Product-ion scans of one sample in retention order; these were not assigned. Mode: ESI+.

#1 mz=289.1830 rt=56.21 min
ions <- data.frame(mz = c(135.033, 161.001, 177.166, 191.227, 205.143, 219.186, 229.184, 233.188, 243.202, 245.171, 261.223, 263.193, 271.147, 272.225),
  intensity = c(8.2, 16.1, 7.7, 12.6, 11.7, 16.7, 16.3, 35.2, 16.9, 16.8, 7.2, 13.9, 100.0, 6.8))

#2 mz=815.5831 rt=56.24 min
ions <- data.frame(mz = c(116.969, 125.001, 184.075, 185.079, 195.038, 219.176, 220.099, 306.112, 379.203, 531.225, 545.242, 563.254, 597.378, 621.352),
  intensity = c(12.7, 3.0, 100.0, 10.9, 38.5, 35.6, 3.0, 4.5, 3.7, 3.5, 17.6, 18.8, 3.4, 7.5))

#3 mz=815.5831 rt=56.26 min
ions <- data.frame(mz = c(184.036, 194.969, 219.167, 233.169, 524.397, 545.301, 563.328, 597.413, 609.331, 621.496, 630.553, 742.509, 797.890, 798.561),
  intensity = c(19.0, 19.8, 100.0, 31.9, 20.5, 10.3, 9.0, 14.7, 11.5, 23.0, 15.0, 23.7, 16.1, 27.8))

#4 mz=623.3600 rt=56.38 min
ions <- data.frame(mz = c(225.070, 226.073, 229.101, 230.105, 239.086, 240.089, 337.196, 338.200, 415.185, 416.188, 417.191, 433.159, 434.162, 623.364),
  intensity = c(15.1, 9.7, 9.5, 6.0, 12.0, 8.2, 4.4, 6.6, 12.9, 24.4, 9.9, 2.7, 4.4, 100.0))

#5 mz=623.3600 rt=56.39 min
ions <- data.frame(mz = c(161.106, 225.064, 226.065, 229.114, 239.079, 240.102, 337.262, 338.234, 415.255, 416.230, 417.208, 434.190, 566.356, 567.351),
  intensity = c(6.0, 17.5, 9.6, 10.4, 17.1, 10.1, 10.6, 14.7, 62.9, 100.0, 24.4, 5.8, 23.3, 7.3))

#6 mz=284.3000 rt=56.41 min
ions <- data.frame(mz = c(102.110, 111.099, 112.110, 135.158, 150.191, 158.139, 165.207, 170.116, 186.160, 228.217, 247.240, 256.260, 266.304, 267.260),
  intensity = c(3.0, 4.9, 5.3, 2.9, 3.4, 5.9, 3.0, 4.4, 4.8, 2.8, 7.5, 4.8, 48.1, 100.0))

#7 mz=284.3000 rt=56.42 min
ions <- data.frame(mz = c(102.137, 110.136, 152.135, 158.162, 165.153, 185.147, 213.194, 227.181, 247.272, 248.244, 249.248, 256.260, 266.209, 267.216),
  intensity = c(4.2, 3.1, 3.0, 5.7, 4.7, 4.1, 3.1, 3.0, 8.6, 21.8, 48.7, 7.2, 45.9, 100.0))

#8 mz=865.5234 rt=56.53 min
ions <- data.frame(mz = c(181.028, 184.075, 283.112, 313.123, 369.187, 391.228, 487.133, 523.324, 543.197, 579.387, 599.259, 655.322),
  intensity = c(5.6, 3.2, 2.0, 11.9, 13.1, 12.7, 2.9, 7.5, 44.3, 100.0, 77.4, 38.5))

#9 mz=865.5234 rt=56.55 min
ions <- data.frame(mz = c(579.430, 580.070, 599.326, 655.369, 809.477),
  intensity = c(100.0, 3.5, 13.3, 22.4, 29.3))

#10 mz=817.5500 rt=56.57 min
ions <- data.frame(mz = c(95.905, 162.923, 184.075, 186.081, 195.810, 213.059, 219.176, 338.084, 514.506, 544.953, 736.576),
  intensity = c(4.8, 5.5, 100.0, 9.4, 5.6, 5.7, 63.7, 5.7, 5.9, 5.4, 5.6))

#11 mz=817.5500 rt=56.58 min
ions <- data.frame(mz = c(184.084, 219.122, 220.126, 234.216, 526.329, 576.240, 632.458, 676.700, 688.371, 744.411, 761.354, 782.656, 799.689, 800.600),
  intensity = c(20.2, 100.0, 30.8, 11.8, 10.8, 34.8, 45.2, 15.9, 63.1, 46.0, 11.7, 22.1, 18.3, 37.0))

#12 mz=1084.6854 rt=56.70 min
ions <- data.frame(mz = c(621.534, 721.557, 732.718, 765.490, 806.845, 830.731, 890.594, 1003.819, 1011.879, 1028.505, 1040.396, 1052.665, 1065.807, 1067.741),
  intensity = c(24.5, 24.4, 31.7, 28.9, 47.9, 23.6, 24.3, 22.8, 30.6, 83.0, 21.4, 21.0, 39.0, 100.0))

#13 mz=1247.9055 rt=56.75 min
ions <- data.frame(mz = c(571.684, 749.603, 792.374, 805.545, 806.554, 941.852, 953.688, 969.535, 970.732, 1009.614, 1028.477, 1191.658, 1192.851, 1205.088),
  intensity = c(9.3, 9.9, 11.5, 100.0, 26.5, 8.3, 11.7, 28.7, 12.2, 11.8, 16.7, 50.4, 39.2, 12.0))

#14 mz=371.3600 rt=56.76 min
ions <- data.frame(mz = c(111.098, 129.056, 147.025, 195.003, 196.098, 241.170, 259.149, 294.958, 311.073, 328.982, 329.964, 353.263, 354.389, 355.082),
  intensity = c(3.5, 10.2, 11.7, 23.4, 3.7, 13.5, 50.0, 12.0, 5.6, 100.0, 11.8, 81.9, 9.7, 22.0))

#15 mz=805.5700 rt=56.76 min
ions <- data.frame(mz = c(152.008, 184.075, 195.038, 219.176, 220.181, 221.183, 241.159, 370.178, 588.347),
  intensity = c(64.8, 10.0, 3.4, 56.0, 2.7, 3.6, 36.2, 100.0, 35.6))

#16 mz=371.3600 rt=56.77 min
ions <- data.frame(mz = c(129.052, 147.040, 195.017, 241.118, 259.200, 269.053, 295.039, 299.344, 311.061, 329.005, 330.057, 353.277, 354.281, 355.074),
  intensity = c(13.8, 9.8, 21.4, 15.8, 46.4, 7.3, 13.7, 22.2, 5.1, 100.0, 9.4, 80.6, 5.0, 30.2))

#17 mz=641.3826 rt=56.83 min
ions <- data.frame(mz = c(194.921, 267.192, 311.235, 312.237, 382.422, 466.556, 480.552, 508.601, 585.370, 596.469, 622.685, 623.527, 624.374, 625.300),
  intensity = c(100.0, 15.7, 7.9, 4.6, 10.3, 7.5, 5.5, 6.3, 7.4, 4.9, 8.6, 42.7, 55.1, 8.5))

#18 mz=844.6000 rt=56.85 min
ions <- data.frame(mz = c(163.113, 184.076, 219.176, 223.135, 279.205, 311.297, 352.155, 380.184, 408.217, 458.198, 514.258, 570.333, 616.323, 620.305),
  intensity = c(13.5, 21.9, 100.0, 17.0, 4.0, 5.4, 16.7, 5.2, 8.4, 9.9, 6.3, 4.1, 4.1, 6.4))

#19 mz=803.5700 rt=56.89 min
ions <- data.frame(mz = c(155.941, 219.177, 220.180, 221.182, 248.792, 255.919, 307.839, 406.973, 536.211, 536.571, 548.619, 616.310, 617.295, 672.393),
  intensity = c(4.0, 100.0, 72.4, 14.8, 4.9, 4.7, 4.2, 4.3, 4.0, 6.6, 4.2, 5.5, 4.8, 5.0))

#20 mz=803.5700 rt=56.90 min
ions <- data.frame(mz = c(203.225, 204.122, 219.163, 220.161, 221.163, 561.338, 562.353, 617.582, 728.919, 729.744, 730.530, 784.531, 785.866, 786.568),
  intensity = c(5.7, 5.7, 100.0, 83.3, 16.4, 3.2, 2.2, 2.0, 2.0, 5.5, 9.4, 3.0, 19.1, 36.7))

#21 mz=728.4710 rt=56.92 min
ions <- data.frame(mz = c(184.115, 339.287, 364.443, 390.324, 437.487, 455.461, 587.615, 651.678, 665.560, 669.527, 672.486, 693.775, 710.592, 711.632),
  intensity = c(50.9, 25.9, 19.1, 100.0, 12.4, 15.3, 47.2, 17.4, 12.6, 23.9, 17.1, 50.2, 54.4, 78.0))

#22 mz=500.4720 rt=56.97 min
ions <- data.frame(mz = c(216.112, 219.190, 235.211, 325.306, 392.326, 437.439, 440.456, 444.277, 445.156, 455.360, 465.491, 468.171, 482.516, 483.463),
  intensity = c(17.6, 6.3, 4.2, 49.6, 4.9, 5.6, 30.9, 100.0, 18.1, 6.5, 4.0, 4.7, 24.4, 31.9))

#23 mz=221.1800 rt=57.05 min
ions <- data.frame(mz = c(142.896, 193.134, 203.216, 204.121, 205.165, 219.134),
  intensity = c(6.2, 5.2, 10.1, 100.0, 36.0, 4.8))

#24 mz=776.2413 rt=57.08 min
ions <- data.frame(mz = c(95.086, 116.007, 184.075, 185.080, 192.844, 218.163, 225.929, 228.926, 330.171, 355.073, 387.294, 390.281, 616.321, 672.716),
  intensity = c(3.8, 3.7, 100.0, 4.6, 4.1, 3.9, 4.2, 4.3, 4.4, 16.8, 26.5, 4.7, 7.2, 4.7))

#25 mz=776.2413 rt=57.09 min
ions <- data.frame(mz = c(281.085, 297.067, 355.054, 371.114, 387.343, 390.304, 392.400, 429.103, 445.115, 503.115, 519.169, 635.735, 741.057, 758.712),
  intensity = c(21.9, 10.7, 25.9, 30.2, 37.4, 100.0, 9.5, 31.5, 27.9, 64.5, 16.9, 11.5, 96.8, 22.6))

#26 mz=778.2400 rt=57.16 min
ions <- data.frame(mz = c(184.053, 281.014, 371.052, 387.374, 388.328, 390.269, 391.266, 392.338, 431.070, 505.100, 637.558, 742.314, 743.229, 759.678),
  intensity = c(18.0, 19.2, 18.5, 16.8, 23.2, 61.4, 38.8, 25.8, 17.3, 48.2, 28.9, 25.0, 100.0, 18.1))

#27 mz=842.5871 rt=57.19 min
ions <- data.frame(mz = c(311.236, 313.286, 426.653, 429.274, 472.480, 511.464, 556.348, 701.819, 768.631, 787.458, 790.091, 807.625, 824.408, 825.115),
  intensity = c(30.3, 69.6, 25.4, 32.5, 23.1, 32.6, 34.7, 46.6, 27.8, 39.4, 31.4, 29.6, 100.0, 50.1))

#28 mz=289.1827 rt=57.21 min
ions <- data.frame(mz = c(96.001, 99.086, 179.879, 203.167, 285.812),
  intensity = c(85.3, 99.1, 84.8, 100.0, 94.2))

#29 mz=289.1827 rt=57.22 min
ions <- data.frame(mz = c(106.137, 121.017, 123.118, 131.060, 171.120, 178.169, 197.110, 217.985, 229.187, 230.124, 233.118, 259.114, 271.193, 272.119),
  intensity = c(38.4, 39.8, 66.1, 33.7, 32.6, 46.5, 37.3, 58.8, 63.4, 44.6, 37.2, 41.7, 100.0, 41.9))

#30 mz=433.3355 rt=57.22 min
ions <- data.frame(mz = c(95.087, 97.102, 98.985, 107.087, 109.102, 117.011, 121.103, 123.118, 135.118, 147.118, 149.025, 245.000, 321.033, 377.095),
  intensity = c(18.3, 6.8, 24.0, 5.0, 14.7, 4.7, 7.0, 8.2, 6.2, 19.4, 100.0, 20.9, 7.2, 8.0))

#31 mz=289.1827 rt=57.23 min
ions <- data.frame(mz = c(137.130, 143.160, 177.208, 193.240, 214.246, 229.180, 233.144, 247.246, 253.295, 258.079, 259.240, 271.284, 272.249, 273.029),
  intensity = c(6.7, 12.1, 51.8, 21.2, 9.1, 8.8, 36.2, 19.9, 22.6, 21.6, 8.8, 100.0, 25.6, 8.3))

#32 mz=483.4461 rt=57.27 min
ions <- data.frame(mz = c(92.059, 97.102, 117.038, 122.147, 123.118, 147.120, 153.168, 245.193, 329.174, 333.872, 357.143, 365.385, 393.377, 411.384),
  intensity = c(35.6, 100.0, 51.4, 31.9, 48.6, 37.4, 33.5, 37.7, 58.0, 37.2, 39.6, 68.6, 44.0, 75.5))

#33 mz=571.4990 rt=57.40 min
ions <- data.frame(mz = c(347.043, 403.108, 458.179, 459.172, 515.237),
  intensity = c(2.3, 24.5, 7.3, 100.0, 12.4))

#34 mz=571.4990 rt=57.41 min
ions <- data.frame(mz = c(290.254, 459.297, 499.470, 514.423, 515.291, 516.300, 553.557, 554.659),
  intensity = c(6.6, 11.1, 2.8, 7.8, 100.0, 2.7, 10.6, 3.9))

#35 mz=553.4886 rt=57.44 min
ions <- data.frame(mz = c(409.391, 463.440, 481.446, 482.168, 535.484),
  intensity = c(10.4, 12.6, 100.0, 4.6, 40.2))

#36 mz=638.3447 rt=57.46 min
ions <- data.frame(mz = c(283.266, 393.091, 394.094, 525.181, 526.187, 581.247, 582.252),
  intensity = c(2.9, 9.1, 5.9, 8.6, 24.5, 16.8, 100.0))

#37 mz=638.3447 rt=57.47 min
ions <- data.frame(mz = c(433.281, 526.269, 581.227, 582.309, 583.370, 621.287),
  intensity = c(2.1, 4.5, 16.2, 100.0, 5.4, 60.7))

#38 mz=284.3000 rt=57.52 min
ions <- data.frame(mz = c(112.146, 116.103, 125.106, 138.134, 139.176, 150.069, 158.139, 212.230, 229.261, 248.258, 249.265, 256.299, 266.305, 267.261),
  intensity = c(3.2, 2.7, 3.1, 4.0, 3.1, 3.6, 6.0, 2.7, 3.3, 21.4, 47.1, 4.6, 50.5, 100.0))

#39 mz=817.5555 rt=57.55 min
ions <- data.frame(mz = c(179.111, 203.094, 219.158, 520.189, 526.220, 576.165, 632.334, 687.607, 688.480, 743.511, 744.455),
  intensity = c(4.2, 6.8, 100.0, 3.3, 2.2, 8.5, 11.6, 5.4, 22.3, 8.6, 49.0))

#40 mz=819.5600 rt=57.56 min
ions <- data.frame(mz = c(125.001, 133.086, 163.113, 179.108, 184.075, 185.079, 219.176, 220.180, 221.183, 283.268),
  intensity = c(2.5, 2.0, 5.8, 3.9, 100.0, 9.0, 55.8, 43.4, 9.0, 2.2))

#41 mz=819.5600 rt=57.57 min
ions <- data.frame(mz = c(184.002, 203.199, 219.120, 220.124, 221.137, 577.246, 578.316, 633.429, 634.375, 678.551, 689.266, 690.366, 745.414, 746.461),
  intensity = c(10.6, 6.6, 100.0, 86.0, 16.0, 9.2, 8.0, 12.1, 13.0, 6.9, 20.5, 38.8, 38.3, 90.3))

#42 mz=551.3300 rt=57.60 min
ions <- data.frame(mz = c(268.266, 281.299, 282.282, 285.293, 296.298, 299.309, 310.314, 313.288, 313.325, 327.341, 383.145, 439.208, 495.271, 551.334),
  intensity = c(2.6, 3.0, 5.9, 2.7, 3.6, 5.2, 2.8, 2.8, 4.3, 2.7, 14.3, 100.0, 44.1, 4.3))

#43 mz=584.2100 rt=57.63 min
ions <- data.frame(mz = c(237.082, 238.082, 239.078, 311.101, 312.103, 313.099),
  intensity = c(100.0, 32.9, 56.0, 5.7, 3.1, 6.3))

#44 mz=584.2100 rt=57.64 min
ions <- data.frame(mz = c(236.999, 238.027, 239.047, 373.066, 535.093),
  intensity = c(15.6, 6.2, 10.8, 4.5, 100.0))

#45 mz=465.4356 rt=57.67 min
ions <- data.frame(mz = c(111.145, 125.123, 253.245, 267.302, 281.262, 283.306, 297.336, 357.440, 375.421, 391.449, 393.423, 411.406, 447.464),
  intensity = c(3.2, 2.2, 2.5, 2.3, 2.2, 2.1, 2.8, 6.6, 35.8, 2.4, 100.0, 11.9, 32.5))

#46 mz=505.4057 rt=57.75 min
ions <- data.frame(mz = c(135.087, 165.209, 241.160, 282.264, 351.317, 379.271, 421.515, 429.684, 433.528, 451.670, 460.399, 477.527, 487.490, 488.328),
  intensity = c(5.4, 7.5, 9.7, 4.0, 4.4, 5.7, 3.6, 5.3, 27.0, 4.4, 3.8, 9.6, 100.0, 93.8))

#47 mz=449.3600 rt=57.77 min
ions <- data.frame(mz = c(85.107, 99.052, 141.063, 142.089, 143.067, 148.988, 289.137, 290.133, 291.115, 308.123, 309.136, 413.465, 430.440, 431.507),
  intensity = c(29.0, 17.4, 65.7, 49.9, 12.2, 5.5, 42.4, 87.5, 100.0, 21.1, 23.3, 5.8, 6.8, 31.6))

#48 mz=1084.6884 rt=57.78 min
ions <- data.frame(mz = c(270.189, 549.782, 707.417, 787.729, 878.418, 890.515, 974.872, 987.866, 1006.899, 1011.687, 1028.495, 1031.656, 1067.024, 1067.758),
  intensity = c(6.9, 10.2, 18.3, 9.2, 11.5, 12.1, 10.4, 11.7, 8.9, 88.2, 7.8, 14.8, 22.3, 100.0))

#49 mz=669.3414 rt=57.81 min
ions <- data.frame(mz = c(277.276, 295.244, 308.201, 309.287, 339.987, 611.609, 624.481, 650.753, 651.708, 652.386, 653.552),
  intensity = c(11.7, 91.7, 6.4, 3.1, 33.0, 2.3, 7.1, 9.1, 30.8, 100.0, 2.5))

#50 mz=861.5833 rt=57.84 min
ions <- data.frame(mz = c(97.066, 107.050, 135.082, 163.114, 184.075, 191.145, 205.161, 219.177, 334.180, 552.349, 770.518),
  intensity = c(8.3, 4.4, 5.1, 10.5, 16.3, 3.2, 21.6, 100.0, 8.6, 15.3, 6.0))

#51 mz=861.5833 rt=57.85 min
ions <- data.frame(mz = c(219.164, 468.301, 524.268, 552.386, 574.251, 580.486, 620.280, 676.352, 770.565, 788.586, 797.874, 798.584, 826.620, 844.683),
  intensity = c(9.5, 2.8, 3.6, 56.1, 3.5, 2.7, 14.9, 13.3, 100.0, 2.1, 3.1, 8.1, 3.2, 4.5))

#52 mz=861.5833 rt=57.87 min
ions <- data.frame(mz = c(219.138, 524.305, 552.374, 574.211, 580.385, 620.373, 676.319, 769.923, 770.557, 771.283, 788.541, 798.452, 826.679, 844.594),
  intensity = c(9.4, 3.2, 52.1, 3.5, 3.7, 14.3, 12.7, 5.0, 100.0, 2.9, 2.6, 12.3, 4.0, 4.7))

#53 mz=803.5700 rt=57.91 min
ions <- data.frame(mz = c(101.850, 184.075, 185.080, 219.176, 220.180, 221.184, 300.189, 400.993, 401.992, 420.002, 490.074, 639.284, 720.120, 785.356),
  intensity = c(4.8, 68.4, 5.6, 100.0, 77.7, 12.8, 4.8, 6.8, 6.5, 5.8, 4.9, 12.9, 4.6, 9.5))

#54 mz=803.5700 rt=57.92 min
ions <- data.frame(mz = c(203.134, 204.217, 219.122, 220.141, 221.123, 451.246, 561.129, 597.206, 617.413, 639.397, 730.331, 784.899, 785.594, 786.515),
  intensity = c(6.5, 6.8, 100.0, 84.2, 19.7, 4.0, 4.1, 3.8, 3.8, 4.1, 15.8, 7.5, 27.8, 55.0))

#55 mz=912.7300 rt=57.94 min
ions <- data.frame(mz = c(369.362, 376.858, 384.322, 539.686, 652.703, 660.484, 680.031, 788.599, 794.581, 821.702, 877.016, 880.651, 894.628, 895.752),
  intensity = c(13.4, 10.8, 10.5, 14.3, 100.0, 19.6, 19.1, 12.8, 13.0, 11.4, 15.6, 11.2, 15.6, 10.9))

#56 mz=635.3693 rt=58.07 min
ions <- data.frame(mz = c(161.104, 187.010, 225.041, 243.089, 253.107, 281.122, 309.156, 337.167, 365.254, 429.218, 430.196, 579.360, 616.652, 617.578),
  intensity = c(5.8, 4.0, 16.2, 10.9, 20.4, 4.3, 4.0, 15.8, 4.8, 100.0, 4.1, 21.9, 2.3, 4.9))

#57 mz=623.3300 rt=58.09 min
ions <- data.frame(mz = c(117.011, 147.022, 165.033, 215.085, 323.181, 331.090, 353.191, 361.101, 371.202, 387.153, 417.163, 434.162, 511.196, 623.326),
  intensity = c(53.9, 7.6, 10.7, 9.6, 10.9, 9.1, 24.1, 44.9, 10.0, 22.2, 100.0, 5.8, 6.0, 64.4))

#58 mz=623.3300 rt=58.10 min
ions <- data.frame(mz = c(361.072, 387.140, 417.146, 434.147, 511.175, 566.290, 567.258),
  intensity = c(16.8, 2.4, 100.0, 2.6, 3.0, 6.5, 10.3))

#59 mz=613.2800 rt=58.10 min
ions <- data.frame(mz = c(95.087, 109.102, 123.118, 197.167, 239.238, 311.297, 340.008, 444.185, 445.189, 499.245, 500.248, 501.251, 556.312, 557.314),
  intensity = c(14.4, 11.6, 5.4, 4.0, 5.1, 4.6, 20.6, 8.1, 8.5, 5.1, 47.0, 100.0, 6.6, 29.0))

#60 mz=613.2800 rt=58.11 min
ions <- data.frame(mz = c(239.207, 311.343, 327.291, 339.970, 499.337, 500.326, 501.340, 555.504, 556.382, 557.372, 594.386, 596.154),
  intensity = c(34.9, 3.4, 4.9, 17.9, 2.0, 9.1, 6.3, 12.6, 89.4, 86.0, 5.2, 100.0))

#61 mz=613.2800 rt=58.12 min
ions <- data.frame(mz = c(239.218, 311.342, 327.269, 339.963, 499.405, 500.326, 501.321, 555.462, 556.380, 557.348, 594.446, 595.515, 596.274, 596.901),
  intensity = c(42.3, 3.9, 5.9, 25.8, 2.9, 9.5, 8.5, 9.4, 100.0, 98.6, 4.6, 20.6, 96.0, 2.2))

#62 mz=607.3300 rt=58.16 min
ions <- data.frame(mz = c(223.054, 224.057, 241.064, 279.117, 280.121, 281.123, 297.128, 298.131, 336.184, 344.092, 494.201, 495.201, 551.266, 607.328),
  intensity = c(5.6, 4.0, 3.2, 26.0, 31.2, 16.0, 4.7, 6.4, 3.9, 3.9, 3.0, 4.5, 5.2, 100.0))

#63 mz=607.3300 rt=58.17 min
ions <- data.frame(mz = c(241.038, 272.195, 279.109, 280.092, 281.095, 297.108, 298.105, 335.190, 336.186, 337.205, 494.253, 495.232, 550.331, 551.310),
  intensity = c(25.2, 24.0, 69.8, 69.5, 22.4, 27.7, 27.3, 35.4, 58.8, 37.4, 53.0, 39.0, 64.6, 100.0))

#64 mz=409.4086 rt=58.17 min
ions <- data.frame(mz = c(95.080, 97.080, 109.079, 111.045, 123.112, 125.073, 135.053, 137.084, 151.081, 335.350, 337.322, 355.325, 373.390, 391.375),
  intensity = c(15.1, 12.0, 16.5, 9.2, 10.3, 5.8, 4.7, 8.0, 5.5, 6.6, 7.9, 33.3, 43.4, 100.0))

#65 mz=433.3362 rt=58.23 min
ions <- data.frame(mz = c(95.087, 97.102, 98.985, 109.103, 123.118, 147.118, 149.025, 170.192, 245.000, 282.282, 321.031, 377.094, 397.389, 415.397),
  intensity = c(7.5, 3.5, 6.9, 4.7, 3.6, 5.1, 100.0, 8.9, 10.9, 3.6, 6.1, 7.7, 4.1, 7.6))

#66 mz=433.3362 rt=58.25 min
ions <- data.frame(mz = c(85.102, 99.078, 127.061, 141.050, 148.922, 274.253, 275.110, 289.110, 293.175, 307.178, 320.870, 377.068, 397.431, 415.404),
  intensity = c(41.7, 17.4, 56.7, 65.2, 27.8, 9.0, 86.1, 100.0, 31.8, 25.9, 16.2, 23.9, 10.2, 52.4))

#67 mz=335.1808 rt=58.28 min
ions <- data.frame(mz = c(193.129, 197.171, 205.138, 213.124, 215.122, 223.025, 243.129, 249.147, 271.163, 277.117, 279.062, 281.104, 305.113, 317.275),
  intensity = c(4.3, 2.1, 6.1, 8.1, 5.0, 23.8, 44.7, 3.2, 44.8, 9.4, 100.0, 8.6, 3.4, 10.1))

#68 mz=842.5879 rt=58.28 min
ions <- data.frame(mz = c(125.001, 184.075, 185.080, 259.172, 262.255, 311.300, 453.934, 472.723, 697.795, 731.281, 767.382, 787.335, 824.343, 833.548),
  intensity = c(4.8, 100.0, 2.6, 12.6, 3.2, 4.2, 2.2, 2.3, 2.1, 2.5, 5.2, 3.7, 6.3, 2.3))

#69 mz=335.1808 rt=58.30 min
ions <- data.frame(mz = c(193.074, 204.975, 213.135, 215.114, 223.072, 243.159, 249.180, 269.282, 271.190, 277.168, 279.075, 281.143, 305.206, 317.294),
  intensity = c(2.6, 5.6, 10.0, 11.8, 23.6, 47.7, 3.6, 2.2, 39.2, 9.7, 100.0, 7.6, 3.7, 7.9))

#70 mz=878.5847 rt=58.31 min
ions <- data.frame(mz = c(184.080, 462.549, 577.748, 579.672, 605.423, 802.476, 818.691, 821.541, 822.518, 829.101, 843.788, 860.163, 860.860, 861.833),
  intensity = c(26.4, 11.9, 23.3, 27.8, 11.7, 14.1, 10.9, 18.0, 100.0, 32.5, 10.9, 13.6, 41.5, 19.7))

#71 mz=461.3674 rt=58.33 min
ions <- data.frame(mz = c(85.046, 99.125, 113.109, 141.075, 149.109, 155.031, 167.003, 287.727, 289.081, 303.079, 307.206, 321.273, 443.479),
  intensity = c(34.3, 28.4, 4.7, 83.5, 4.6, 47.6, 3.4, 2.5, 100.0, 67.9, 36.1, 27.0, 3.4))

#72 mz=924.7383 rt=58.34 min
ions <- data.frame(mz = c(437.517, 451.690, 488.485, 602.564, 606.320, 704.561, 706.597, 707.568, 782.706, 791.863, 810.739, 848.630, 861.713, 906.932),
  intensity = c(8.0, 6.5, 26.4, 5.9, 10.7, 10.7, 100.0, 12.4, 8.3, 3.8, 13.0, 8.7, 5.2, 15.3))

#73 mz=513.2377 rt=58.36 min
ions <- data.frame(mz = c(325.080, 345.048, 401.111, 457.175),
  intensity = c(2.0, 34.4, 100.0, 98.2))

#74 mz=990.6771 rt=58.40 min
ions <- data.frame(mz = c(205.124, 219.177, 323.152, 471.206, 527.269, 563.233, 583.333, 619.241, 619.308, 637.275, 639.395, 675.362, 695.459, 731.428),
  intensity = c(5.9, 46.5, 9.8, 100.0, 53.1, 27.0, 64.3, 4.6, 7.4, 5.0, 19.6, 10.7, 15.7, 9.8))

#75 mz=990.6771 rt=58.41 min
ions <- data.frame(mz = c(471.223, 527.311, 563.283, 583.366, 619.394, 637.193, 675.396, 692.735, 693.358, 694.214, 695.502, 731.538, 749.286, 805.440),
  intensity = c(27.5, 17.0, 6.9, 22.0, 4.1, 100.0, 4.6, 14.8, 55.2, 4.7, 4.3, 5.0, 31.7, 4.8))

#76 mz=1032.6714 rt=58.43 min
ions <- data.frame(mz = c(498.364, 506.574, 549.573, 637.195, 655.430, 814.686, 956.734, 962.717, 972.612, 974.778, 1000.809, 1010.265, 1014.869, 1015.792),
  intensity = c(59.2, 41.4, 34.5, 44.5, 36.2, 47.1, 43.4, 46.0, 54.1, 34.5, 100.0, 41.6, 55.5, 65.1))

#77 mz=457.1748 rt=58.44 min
ions <- data.frame(mz = c(269.016, 325.079, 345.048, 401.111, 457.174),
  intensity = c(2.3, 4.7, 89.9, 100.0, 39.8))

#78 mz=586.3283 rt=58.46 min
ions <- data.frame(mz = c(239.189, 269.233, 301.334, 302.312, 304.369, 309.367, 324.381, 453.498, 474.318, 488.248, 513.518, 530.368, 568.414, 569.513),
  intensity = c(7.6, 7.7, 18.2, 11.7, 7.3, 14.0, 12.6, 8.8, 15.9, 14.6, 6.6, 100.0, 64.4, 55.3))

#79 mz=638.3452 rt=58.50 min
ions <- data.frame(mz = c(337.025, 387.101, 393.089, 394.094, 432.182, 470.129, 525.189, 526.188, 581.249, 582.252),
  intensity = c(2.9, 2.2, 9.3, 6.8, 3.7, 2.6, 7.2, 26.3, 15.0, 100.0))

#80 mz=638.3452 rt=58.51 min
ions <- data.frame(mz = c(431.252, 566.605, 581.269, 582.243, 621.261),
  intensity = c(5.6, 2.2, 16.2, 100.0, 56.7))

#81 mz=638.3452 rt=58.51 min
ions <- data.frame(mz = c(431.359, 432.234, 526.341, 580.718, 581.438, 582.284, 583.292, 619.686, 620.730, 621.384, 622.208),
  intensity = c(4.0, 2.3, 3.4, 3.5, 14.6, 100.0, 2.8, 2.6, 12.3, 42.8, 2.3))

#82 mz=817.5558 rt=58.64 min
ions <- data.frame(mz = c(163.114, 179.110, 184.075, 185.079, 219.177, 325.323, 326.328, 336.195, 421.214, 499.227, 555.301, 587.301, 597.374, 817.548),
  intensity = c(10.9, 5.0, 75.3, 9.8, 100.0, 7.1, 6.2, 6.9, 3.3, 4.5, 4.1, 3.3, 4.2, 22.0))

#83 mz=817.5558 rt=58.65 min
ions <- data.frame(mz = c(184.036, 219.146, 470.248, 526.396, 554.404, 576.236, 582.331, 598.504, 632.367, 688.377, 744.524, 761.573, 772.558, 800.597),
  intensity = c(4.8, 30.6, 25.6, 29.9, 4.3, 7.7, 13.1, 3.8, 40.4, 100.0, 16.7, 9.4, 26.3, 6.5))

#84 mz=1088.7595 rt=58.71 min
ions <- data.frame(mz = c(283.190, 370.204, 477.539, 478.258, 633.428, 634.413, 807.422, 902.537, 983.521, 1006.234, 1060.831, 1070.356, 1071.039, 1071.769),
  intensity = c(45.1, 39.4, 40.6, 31.2, 81.5, 49.7, 49.2, 30.7, 43.9, 51.3, 57.6, 100.0, 75.8, 40.0))

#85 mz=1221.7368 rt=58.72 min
ions <- data.frame(mz = c(443.180, 499.245, 555.308, 611.371),
  intensity = c(6.2, 100.0, 60.4, 13.4))

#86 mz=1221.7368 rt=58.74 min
ions <- data.frame(mz = c(443.193, 499.296, 555.348, 611.404, 612.012),
  intensity = c(3.0, 31.1, 30.3, 100.0, 3.5))

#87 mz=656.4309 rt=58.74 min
ions <- data.frame(mz = c(237.082, 443.182, 499.245, 555.308, 611.371),
  intensity = c(2.0, 5.4, 100.0, 63.5, 13.3))

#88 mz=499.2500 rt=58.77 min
ions <- data.frame(mz = c(367.150, 387.119, 388.123, 443.182, 444.186, 499.245),
  intensity = c(5.8, 34.7, 5.5, 96.7, 19.1, 100.0))

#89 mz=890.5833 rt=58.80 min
ions <- data.frame(mz = c(287.080, 409.338, 621.397, 624.490, 630.409, 635.609, 801.570, 830.687, 834.691, 855.698, 858.800, 872.373, 873.182, 873.858),
  intensity = c(19.4, 24.4, 40.6, 40.3, 21.8, 20.4, 19.1, 30.7, 61.6, 40.1, 44.5, 26.9, 42.6, 100.0))

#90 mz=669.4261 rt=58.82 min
ions <- data.frame(mz = c(339.998, 347.324, 395.316, 441.357, 541.329, 597.470, 609.848, 611.451, 613.418, 617.818, 624.392, 634.509, 651.686, 652.472),
  intensity = c(46.5, 5.9, 5.8, 19.6, 6.5, 10.9, 7.0, 62.2, 5.8, 7.1, 17.6, 5.0, 42.7, 100.0))

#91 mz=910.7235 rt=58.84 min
ions <- data.frame(mz = c(283.011, 312.667, 314.373, 355.333, 465.456, 627.897, 628.786, 649.631, 650.694, 785.454, 815.587, 847.679, 854.647, 875.900),
  intensity = c(45.9, 38.7, 15.1, 16.5, 15.7, 16.1, 21.8, 26.9, 100.0, 18.5, 13.7, 14.3, 46.1, 21.4))

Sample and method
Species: Mus musculus
Mass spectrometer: LTQ Orbitrap Velos
Preparation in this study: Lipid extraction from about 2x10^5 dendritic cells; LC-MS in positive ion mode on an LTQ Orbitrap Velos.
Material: dendritic cells
Method: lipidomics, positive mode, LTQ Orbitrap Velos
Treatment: West Nile virus wild type (WNV-NY)
Time: 12 h
Dataset: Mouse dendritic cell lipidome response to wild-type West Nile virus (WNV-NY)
